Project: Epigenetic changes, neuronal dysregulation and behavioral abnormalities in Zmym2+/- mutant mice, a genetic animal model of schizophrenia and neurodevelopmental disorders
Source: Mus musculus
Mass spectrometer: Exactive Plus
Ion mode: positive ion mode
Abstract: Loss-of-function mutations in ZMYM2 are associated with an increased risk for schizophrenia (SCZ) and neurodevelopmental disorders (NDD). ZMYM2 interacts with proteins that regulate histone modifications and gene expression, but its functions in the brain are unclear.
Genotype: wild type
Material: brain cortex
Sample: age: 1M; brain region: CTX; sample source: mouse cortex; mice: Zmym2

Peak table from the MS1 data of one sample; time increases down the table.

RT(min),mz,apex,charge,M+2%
12.15,956.777,1.2e5,1,-
12.16,636.667,1.4e5,-,-
12.16,327.009,9.0e4,-,-
12.16,971.748,8.7e4,1,-
12.16,951.822,2.1e5,1,-
12.17,955.774,1.8e5,-,-
12.17,915.822,1.8e5,1,-
12.17,905.758,7.1e5,1,22
12.17,921.732,2.9e5,1,28
12.18,914.819,2.4e5,-,-
12.19,843.743,4.5e5,1,-
12.20,859.716,1.7e5,1,26
12.21,897.732,4.2e5,1,26
12.21,845.749,7.7e4,-,-
12.22,890.818,5.0e5,1,23
12.23,673.590,4.4e5,1,-
12.23,682.650,1.7e5,1,-
12.23,738.735,1.3e5,1,-
12.23,668.635,3.8e5,1,15
12.23,689.564,1.6e5,1,-
12.23,886.674,7.7e4,-,-
12.23,743.690,7.1e4,1,-
12.26,1054.299,5.0e5,1,96
12.26,947.748,1.3e5,-,-
12.26,1059.296,1.1e5,1,-
12.27,931.774,3.0e5,1,22
12.28,926.819,4.5e5,1,24
12.28,948.752,8.1e4,1,-
12.28,940.834,1.1e5,-,-
12.29,885.731,8.2e4,-,-
12.29,272.259,8.0e4,-,-
12.31,869.758,2.3e5,1,-
12.32,923.747,3.0e5,1,25
12.32,916.834,3.0e5,1,-
12.33,661.592,7.4e4,-,-
12.38,873.732,6.6e5,1,23
12.41,752.750,8.7e4,1,-
12.41,957.790,9.1e4,1,-
12.42,952.834,1.4e5,1,32
12.43,287.081,7.7e4,-,-
12.47,892.834,5.0e5,1,25
12.47,899.748,4.9e5,1,27
12.49,886.783,9.0e4,-,-
12.53,933.790,2.6e5,1,22
12.53,949.763,1.1e5,1,-
12.53,942.850,1.0e5,1,-
12.53,928.834,3.6e5,1,21
12.54,286.274,7.2e4,-,-
12.56,871.774,1.3e5,1,-
12.56,675.606,9.9e4,1,-
12.57,925.762,1.5e5,-,-
12.57,836.808,8.0e4,1,-
12.57,841.763,7.5e4,-,-
12.57,909.789,3.5e5,1,18
12.57,310.238,1.9e5,-,-
12.58,904.834,4.7e5,1,26
12.58,918.849,1.2e5,1,-
12.59,926.767,8.6e4,1,-
12.60,249.185,7.7e4,-,-
12.65,432.281,7.9e4,-,-
12.68,930.850,8.2e4,1,-
12.74,238.078,7.7e4,-,-
12.74,885.789,6.6e5,1,20
12.74,901.763,2.9e5,1,28
12.75,894.850,2.9e5,1,22
12.75,332.316,1.2e5,-,-
12.84,911.805,1.8e5,1,26
12.84,907.853,1.7e5,-,-
12.85,920.865,9.1e4,1,-
12.86,927.779,8.0e4,1,-
12.86,906.850,2.7e5,-,-
12.86,908.858,8.3e4,-,-
12.86,838.824,8.2e4,1,-
12.88,843.778,8.8e4,-,-
12.90,377.269,8.7e4,-,-
12.93,385.235,2.1e5,-,-
12.97,932.866,7.4e4,1,-
12.98,895.853,7.4e4,-,-
13.04,239.149,7.9e4,-,-
13.08,668.349,1.3e5,-,-
13.11,365.277,1.1e5,-,-
13.16,909.869,1.3e5,-,-
13.16,913.821,1.2e5,1,-
13.18,464.375,8.0e4,-,-
13.19,908.865,1.9e5,-,-
13.20,403.233,7.1e5,-,-
13.20,353.267,3.6e5,-,-
13.20,369.384,1.8e5,-,-
13.20,272.295,1.7e5,-,-
13.20,272.952,7.3e4,-,-
13.28,244.264,3.8e5,-,-
13.30,381.298,3.6e5,-,-
13.32,259.066,7.7e4,-,-
13.32,308.987,7.6e4,-,-
13.33,236.059,9.4e4,-,-
13.35,425.215,3.0e5,-,-
13.35,290.297,1.1e5,-,-
13.35,435.279,7.3e4,-,-
13.35,380.046,8.8e4,-,-
13.35,354.270,8.4e4,-,-
